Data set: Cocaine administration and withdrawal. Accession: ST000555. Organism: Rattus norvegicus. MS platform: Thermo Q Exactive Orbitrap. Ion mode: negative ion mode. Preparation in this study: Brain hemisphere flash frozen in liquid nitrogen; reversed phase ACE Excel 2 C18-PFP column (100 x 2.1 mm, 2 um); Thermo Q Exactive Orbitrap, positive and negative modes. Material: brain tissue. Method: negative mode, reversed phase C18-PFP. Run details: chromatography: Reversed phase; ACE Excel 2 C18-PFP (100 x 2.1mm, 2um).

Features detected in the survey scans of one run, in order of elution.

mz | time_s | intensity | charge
990.3 | 300 | 7.9e3 | -
990.9 | 301 | 1.9e4 | -
865.6 | 301 | 9.6e3 | -
512.3 | 301 | 6.8e3 | -
916.5 | 301 | 6.6e3 | -
552.3 | 301 | 6.4e3 | -
239.1 | 301 | 3.4e4 | 1
257.2 | 301 | 3.3e4 | -
539.1 | 301 | 3.0e4 | 1
943.3 | 301 | 2.6e4 | 1
429.3 | 301 | 2.2e4 | 1
859.5 | 301 | 2.0e4 | 1
596.9 | 301 | 2.0e4 | 1
903.2 | 301 | 1.9e4 | 1
292.1 | 301 | 1.9e4 | -
505.3 | 301 | 1.5e4 | -
921.2 | 301 | 1.3e4 | 1
557.1 | 301 | 1.2e4 | -
619.1 | 301 | 1.1e4 | 1
513.1 | 301 | 1.1e4 | -
453.2 | 301 | 9.1e3 | -
965.4 | 301 | 8.6e3 | -
467.3 | 301 | 7.0e3 | -
236.2 | 301 | 6.5e3 | -
571.2 | 301 | 6.3e3 | -
447.2 | 301 | 2.1e4 | 1
313.3 | 301 | 1.8e4 | -
291.3 | 301 | 1.6e4 | -
905.3 | 301 | 1.4e4 | 1
473.2 | 301 | 1.0e4 | -
950.7 | 301 | 8.5e3 | -
876.3 | 301 | 7.7e3 | -
553.2 | 301 | 7.1e3 | 1
323.2 | 301 | 6.1e3 | -
629.3 | 301 | 5.9e3 | -
610.4 | 301 | 5.8e3 | -
341.3 | 302 | 2.2e4 | 1
211.1 | 302 | 1.9e4 | -
995.7 | 302 | 1.8e4 | -
217.2 | 302 | 1.1e4 | -
913.5 | 302 | 9.8e3 | 1
127.1 | 302 | 9.4e3 | -
687.8 | 302 | 7.9e3 | -
151.0 | 302 | 7.2e3 | -
298.3 | 302 | 6.6e3 | -
215.2 | 302 | 6.3e3 | -
227.1 | 302 | 3.3e4 | -
235.2 | 302 | 2.9e4 | -
285.1 | 302 | 2.7e4 | -
194.9 | 302 | 2.3e4 | 1
299.1 | 302 | 2.3e4 | 1
449.2 | 302 | 2.0e4 | -
532.4 | 302 | 7.1e3 | -
917.5 | 302 | 7.0e3 | -
827.7 | 302 | 7.0e3 | -
832.3 | 302 | 6.7e3 | -
264.4 | 302 | 6.1e3 | -
425.3 | 302 | 5.7e3 | -
607.4 | 303 | 2.3e4 | 1
511.2 | 303 | 1.0e4 | -
938.1 | 303 | 1.0e4 | -
531.3 | 303 | 9.6e3 | -
637.2 | 303 | 7.6e3 | -
266.3 | 303 | 7.4e3 | -
673.1 | 303 | 7.3e3 | -
509.3 | 303 | 7.1e3 | -
477.2 | 303 | 6.8e3 | -
962.0 | 303 | 6.7e3 | -
349.2 | 303 | 6.6e3 | -
892.1 | 303 | 5.6e3 | -
392.6 | 303 | 1.3e4 | -
273.9 | 303 | 8.7e3 | -
538.4 | 303 | 6.5e3 | -
161.1 | 303 | 6.5e3 | -
428.2 | 303 | 6.1e3 | -
322.3 | 303 | 6.0e3 | -
386.3 | 303 | 5.8e3 | -
293.2 | 304 | 3.8e4 | -
353.2 | 304 | 1.4e4 | -
934.5 | 304 | 1.1e4 | -
373.3 | 304 | 9.6e3 | -
920.5 | 304 | 9.5e3 | 1
846.4 | 304 | 8.6e3 | -
358.1 | 304 | 7.0e3 | -
561.4 | 304 | 5.9e3 | -
334.9 | 304 | 1.6e4 | -
206.4 | 304 | 1.3e4 | -
459.3 | 304 | 1.1e4 | -
560.5 | 304 | 7.7e3 | -
505.6 | 304 | 6.5e3 | -
975.4 | 304 | 5.8e3 | -
489.3 | 304 | 5.8e3 | -
194.1 | 304 | 3.7e4 | 1
928.5 | 304 | 1.8e4 | -
679.3 | 304 | 1.2e4 | -
233.2 | 304 | 1.1e4 | -
821.5 | 304 | 1.1e4 | -
451.3 | 304 | 9.6e3 | -
631.3 | 304 | 9.0e3 | -
396.1 | 304 | 8.9e3 | -
